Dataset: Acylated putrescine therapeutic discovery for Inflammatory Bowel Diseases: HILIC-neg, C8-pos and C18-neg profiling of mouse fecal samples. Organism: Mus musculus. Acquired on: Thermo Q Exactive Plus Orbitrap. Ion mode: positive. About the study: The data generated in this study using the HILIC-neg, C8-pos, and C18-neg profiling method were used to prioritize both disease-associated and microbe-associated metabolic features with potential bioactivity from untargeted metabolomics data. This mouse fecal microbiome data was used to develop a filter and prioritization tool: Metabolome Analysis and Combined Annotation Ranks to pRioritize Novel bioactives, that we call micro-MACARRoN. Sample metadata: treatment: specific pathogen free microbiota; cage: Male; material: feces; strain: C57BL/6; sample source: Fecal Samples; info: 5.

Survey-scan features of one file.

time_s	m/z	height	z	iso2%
444	552.428	7.9e5	1	-
444	431.352	6.8e5	1	-
444	592.420	3.1e5	-	-
444	697.515	9.3e5	3	-
444	442.389	6.3e5	1	-
444	804.580	2.6e5	-	-
444	608.465	1.1e6	1	9
444	897.668	8.2e5	2	-
444	354.373	2.8e5	-	-
444	527.394	2.6e5	-	-
444	819.255	2.6e5	-	-
444	682.839	1.1e6	1	-
444	608.195	4.1e5	-	-
444	566.418	3.6e5	-	-
444	607.944	3.2e5	-	-
444	428.410	2.4e5	-	-
445	663.483	9.9e5	1	10
445	685.465	9.1e5	1	13
445	645.472	3.9e5	1	-
445	804.914	3.3e5	3	-
445	516.638	2.6e5	-	-
445	1015.242	2.2e5	2	-
445	697.180	8.4e5	-	-
445	789.904	3.7e5	3	-
445	369.352	1.2e6	1	-
445	682.505	1.0e6	1	-
445	775.563	5.7e5	-	-
445	597.188	4.7e5	-	-
445	596.937	3.7e5	-	-
445	527.645	3.1e5	-	-
446	688.552	3.8e5	1	-
446	993.228	3.2e5	1	-
446	516.889	2.4e5	-	-
446	608.444	2.3e5	-	-
446	668.164	1.3e6	-	-
446	760.553	5.7e5	-	-
446	683.173	7.7e5	-	-
446	585.930	4.8e5	2	-
446	737.699	4.0e5	1	-
447	586.181	4.8e5	-	-
